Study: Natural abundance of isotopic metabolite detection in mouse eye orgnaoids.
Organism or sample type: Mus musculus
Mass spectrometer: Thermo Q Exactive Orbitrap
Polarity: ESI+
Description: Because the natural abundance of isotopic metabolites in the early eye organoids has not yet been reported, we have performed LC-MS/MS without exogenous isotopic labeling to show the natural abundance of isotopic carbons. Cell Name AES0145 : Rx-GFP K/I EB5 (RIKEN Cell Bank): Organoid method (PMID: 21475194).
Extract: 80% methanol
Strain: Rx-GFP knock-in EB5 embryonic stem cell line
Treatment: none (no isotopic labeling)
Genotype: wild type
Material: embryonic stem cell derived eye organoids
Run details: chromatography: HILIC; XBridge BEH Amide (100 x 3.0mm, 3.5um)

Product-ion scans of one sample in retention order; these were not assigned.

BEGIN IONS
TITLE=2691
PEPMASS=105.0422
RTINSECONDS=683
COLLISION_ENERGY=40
51.994 73
54.205 91
57.182 86
59.438 86
67.573 99
70.603 75
86.861 84
91.729 100
97.284 90
97.371 84
98.736 92
END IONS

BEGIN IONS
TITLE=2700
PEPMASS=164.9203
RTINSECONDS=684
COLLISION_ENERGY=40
58.045 6
82.998 12
101.008 20
104.049 10
147.091 11
164.920 100
END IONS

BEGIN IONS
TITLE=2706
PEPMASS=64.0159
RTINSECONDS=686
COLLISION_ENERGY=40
50.196 73
52.694 85
53.083 69
53.159 66
53.729 74
54.085 70
56.352 67
58.260 72
58.480 77
58.561 67
58.901 97
59.954 100
60.155 74
61.019 82
61.083 80
61.271 74
61.774 82
62.355 73
END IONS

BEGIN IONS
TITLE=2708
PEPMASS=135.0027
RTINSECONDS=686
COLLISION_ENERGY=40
58.002 47
58.928 51
103.082 49
135.003 100
END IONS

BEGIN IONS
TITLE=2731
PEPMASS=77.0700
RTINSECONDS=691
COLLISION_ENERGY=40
55.508 2
56.217 2
59.060 100
60.044 78
66.128 2
70.387 3
77.070 76
END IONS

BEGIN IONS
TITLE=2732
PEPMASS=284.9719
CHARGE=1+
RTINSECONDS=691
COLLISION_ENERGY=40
62.826 12
63.630 13
77.959 14
91.282 14
104.992 71
120.966 100
213.564 16
279.482 16
END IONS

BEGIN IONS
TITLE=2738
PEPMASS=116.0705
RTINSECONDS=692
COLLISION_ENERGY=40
70.065 100
116.071 26
END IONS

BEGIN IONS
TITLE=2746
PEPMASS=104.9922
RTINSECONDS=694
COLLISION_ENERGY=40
54.713 73
56.338 82
62.255 80
84.014 100
END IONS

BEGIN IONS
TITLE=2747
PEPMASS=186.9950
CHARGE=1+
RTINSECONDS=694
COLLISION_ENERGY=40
59.723 4
60.236 5
62.188 4
70.985 4
74.286 4
77.309 4
104.992 100
131.312 5
177.410 5
END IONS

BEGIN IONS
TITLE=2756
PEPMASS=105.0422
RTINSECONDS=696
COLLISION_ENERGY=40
54.044 79
61.031 88
74.995 94
85.101 93
85.988 100
END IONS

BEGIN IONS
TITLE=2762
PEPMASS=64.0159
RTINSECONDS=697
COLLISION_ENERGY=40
50.642 100
END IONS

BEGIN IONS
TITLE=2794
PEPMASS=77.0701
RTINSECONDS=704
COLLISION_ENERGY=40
57.271 3
59.060 100
60.044 79
74.746 3
75.181 2
77.070 89
END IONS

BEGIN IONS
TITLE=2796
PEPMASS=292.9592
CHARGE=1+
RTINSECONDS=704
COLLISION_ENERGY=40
128.953 100
END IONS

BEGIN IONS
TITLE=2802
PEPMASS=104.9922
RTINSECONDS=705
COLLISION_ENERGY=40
53.769 100
56.699 85
57.514 98
60.165 93
65.550 96
89.435 100
END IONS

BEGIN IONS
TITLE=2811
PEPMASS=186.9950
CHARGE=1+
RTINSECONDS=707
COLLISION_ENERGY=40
62.210 3
73.379 3
82.349 3
104.992 100
105.618 3
END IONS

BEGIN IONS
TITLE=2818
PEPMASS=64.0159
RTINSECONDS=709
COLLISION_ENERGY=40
58.238 100
END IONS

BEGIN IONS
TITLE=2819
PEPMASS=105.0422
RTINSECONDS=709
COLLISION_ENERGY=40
50.965 87
51.107 82
56.519 100
60.809 96
62.132 91
END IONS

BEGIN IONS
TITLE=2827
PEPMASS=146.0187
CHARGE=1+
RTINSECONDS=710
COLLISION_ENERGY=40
57.034 23
72.081 39
104.992 100
128.099 10
END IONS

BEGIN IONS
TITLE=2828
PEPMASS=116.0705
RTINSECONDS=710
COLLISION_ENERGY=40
70.065 100
116.071 26
END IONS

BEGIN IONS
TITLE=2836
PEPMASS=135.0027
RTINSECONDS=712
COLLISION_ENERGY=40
51.977 31
54.836 37
72.462 36
96.824 37
96.882 43
135.002 100
END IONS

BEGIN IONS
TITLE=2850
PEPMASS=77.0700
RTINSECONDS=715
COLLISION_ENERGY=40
50.863 2
51.264 3
55.251 2
59.060 100
59.253 3
60.044 66
60.647 2
71.035 3
77.070 80
END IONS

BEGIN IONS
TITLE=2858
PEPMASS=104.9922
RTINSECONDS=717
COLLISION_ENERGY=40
56.403 69
60.301 73
62.613 63
77.854 86
81.045 80
85.861 70
91.824 100
91.907 71
END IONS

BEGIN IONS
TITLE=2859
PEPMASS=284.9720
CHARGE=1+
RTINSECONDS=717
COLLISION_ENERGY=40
104.992 56
106.927 16
120.966 100
127.167 17
END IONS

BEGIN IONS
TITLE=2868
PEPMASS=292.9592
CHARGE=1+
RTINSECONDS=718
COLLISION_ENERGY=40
128.953 100
END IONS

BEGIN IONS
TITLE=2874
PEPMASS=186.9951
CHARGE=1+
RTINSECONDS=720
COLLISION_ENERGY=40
50.446 3
104.992 100
152.738 4
160.484 4
END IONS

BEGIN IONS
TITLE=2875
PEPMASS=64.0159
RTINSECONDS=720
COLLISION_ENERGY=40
50.793 89
51.442 72
51.632 71
52.015 78
52.657 97
52.743 72
53.055 86
53.806 80
55.051 76
57.204 79
57.878 76
58.552 75
58.708 82
59.175 71
59.643 100
60.383 76
61.060 86
61.393 96
END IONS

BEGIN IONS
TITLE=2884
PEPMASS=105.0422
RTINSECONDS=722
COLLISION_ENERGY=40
51.449 85
53.307 76
72.425 79
91.464 78
91.624 77
94.786 100
100.038 78
END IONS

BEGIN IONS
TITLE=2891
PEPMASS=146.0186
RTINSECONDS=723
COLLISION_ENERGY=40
72.081 24
81.913 12
104.992 100
108.061 12
END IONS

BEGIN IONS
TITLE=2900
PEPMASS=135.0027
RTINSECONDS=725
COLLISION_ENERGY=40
65.394 34
66.005 38
72.825 33
73.854 31
80.164 36
105.539 36
106.211 38
135.003 100
END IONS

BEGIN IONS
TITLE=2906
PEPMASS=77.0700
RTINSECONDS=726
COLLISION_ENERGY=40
59.060 100
60.044 69
63.433 2
77.070 89
END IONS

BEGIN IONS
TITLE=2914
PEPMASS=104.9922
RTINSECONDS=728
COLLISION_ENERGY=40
50.982 73
56.242 73
65.895 100
69.266 93
82.573 95
91.301 86
92.534 97
END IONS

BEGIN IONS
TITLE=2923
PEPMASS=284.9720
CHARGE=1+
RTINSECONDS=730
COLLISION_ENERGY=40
80.052 16
104.992 47
120.966 100
269.793 21
END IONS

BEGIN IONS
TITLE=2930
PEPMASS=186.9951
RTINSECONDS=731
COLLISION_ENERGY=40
56.065 3
91.819 4
104.992 100
132.029 4
158.499 4
END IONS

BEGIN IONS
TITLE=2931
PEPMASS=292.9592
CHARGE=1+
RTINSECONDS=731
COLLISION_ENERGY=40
128.953 100
END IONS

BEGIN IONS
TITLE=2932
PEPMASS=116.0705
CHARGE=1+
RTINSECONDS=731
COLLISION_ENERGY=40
70.065 100
116.071 28
END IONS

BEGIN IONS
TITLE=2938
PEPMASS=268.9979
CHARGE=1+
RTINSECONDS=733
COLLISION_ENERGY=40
104.992 100
END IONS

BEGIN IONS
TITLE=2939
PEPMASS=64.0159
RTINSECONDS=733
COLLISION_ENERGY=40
54.011 87
54.541 100
56.931 98
END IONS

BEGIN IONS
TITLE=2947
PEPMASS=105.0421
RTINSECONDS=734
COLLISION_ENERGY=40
50.966 71
56.903 82
64.063 100
69.319 99
75.357 90
END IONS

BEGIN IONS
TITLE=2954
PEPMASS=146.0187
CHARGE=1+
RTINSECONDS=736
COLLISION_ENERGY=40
72.081 33
104.992 100
128.100 10
END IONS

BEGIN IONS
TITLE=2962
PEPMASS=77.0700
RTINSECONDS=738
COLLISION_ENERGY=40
59.060 100
60.044 74
61.692 2
69.265 2
77.070 93
END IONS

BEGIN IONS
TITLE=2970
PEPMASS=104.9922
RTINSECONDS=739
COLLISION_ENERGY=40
51.198 88
66.272 100
66.835 89
74.332 92
85.899 95
91.826 94
END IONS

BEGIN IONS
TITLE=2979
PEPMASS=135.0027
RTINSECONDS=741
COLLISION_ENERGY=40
53.158 29
57.200 28
58.332 30
58.522 34
59.432 29
64.397 35
74.587 31
78.433 36
82.206 30
82.536 30
135.003 100
END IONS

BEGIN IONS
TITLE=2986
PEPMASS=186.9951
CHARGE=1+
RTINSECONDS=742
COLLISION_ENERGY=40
50.738 3
95.611 3
104.992 100
116.275 3
133.299 3
141.872 4
END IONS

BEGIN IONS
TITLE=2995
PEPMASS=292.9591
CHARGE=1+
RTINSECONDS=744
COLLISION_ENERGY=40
128.953 100
END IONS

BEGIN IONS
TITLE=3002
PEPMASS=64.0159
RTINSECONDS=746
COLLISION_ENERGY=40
51.250 88
58.433 100
62.422 97
END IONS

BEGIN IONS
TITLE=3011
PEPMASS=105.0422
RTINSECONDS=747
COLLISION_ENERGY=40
77.343 100
END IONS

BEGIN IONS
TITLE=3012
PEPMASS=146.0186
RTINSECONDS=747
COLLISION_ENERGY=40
72.081 22
104.992 100
END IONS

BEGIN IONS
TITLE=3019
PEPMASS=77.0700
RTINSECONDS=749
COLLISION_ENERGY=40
59.060 100
60.044 77
77.070 86
END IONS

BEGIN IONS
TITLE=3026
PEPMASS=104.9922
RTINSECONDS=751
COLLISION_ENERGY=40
52.333 75
53.992 67
54.545 82
66.595 84
72.749 100
75.918 83
END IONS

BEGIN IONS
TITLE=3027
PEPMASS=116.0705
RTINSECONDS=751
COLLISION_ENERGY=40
70.065 100
116.071 31
END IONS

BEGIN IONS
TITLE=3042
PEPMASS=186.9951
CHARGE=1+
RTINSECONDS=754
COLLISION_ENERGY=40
51.862 3
57.235 4
72.174 4
94.920 4
104.992 100
106.216 4
115.116 4
126.333 4
128.813 4
154.643 5
END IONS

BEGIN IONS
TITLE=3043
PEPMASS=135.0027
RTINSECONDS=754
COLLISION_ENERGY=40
55.964 66
82.008 73
89.869 70
93.042 79
96.988 83
135.003 100
END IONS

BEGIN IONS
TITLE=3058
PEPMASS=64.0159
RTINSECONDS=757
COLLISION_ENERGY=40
51.496 100
END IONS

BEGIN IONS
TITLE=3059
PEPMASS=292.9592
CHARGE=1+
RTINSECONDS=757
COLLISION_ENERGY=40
128.953 100
END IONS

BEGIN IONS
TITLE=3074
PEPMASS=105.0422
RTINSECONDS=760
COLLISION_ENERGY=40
55.523 83
62.089 82
62.174 96
69.677 100
87.767 94
95.694 94
END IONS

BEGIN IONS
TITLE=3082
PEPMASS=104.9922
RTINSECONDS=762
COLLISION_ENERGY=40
53.027 79
64.016 100
67.097 72
70.929 86
END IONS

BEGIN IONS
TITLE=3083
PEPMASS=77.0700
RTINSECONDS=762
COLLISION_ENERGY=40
50.648 2
59.060 100
60.044 84
77.070 89
END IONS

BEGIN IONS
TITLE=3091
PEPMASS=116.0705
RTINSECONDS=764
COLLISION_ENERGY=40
70.065 100
116.071 25
END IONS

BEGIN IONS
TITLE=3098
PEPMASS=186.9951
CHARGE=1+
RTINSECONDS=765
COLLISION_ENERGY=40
59.637 3
67.401 3
100.846 3
104.992 100
110.604 4
119.207 4
120.057 3
152.227 3
END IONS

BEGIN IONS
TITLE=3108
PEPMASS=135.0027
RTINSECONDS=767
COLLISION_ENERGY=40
55.388 26
58.549 25
59.549 25
66.415 26
106.585 29
125.561 29
135.003 100
END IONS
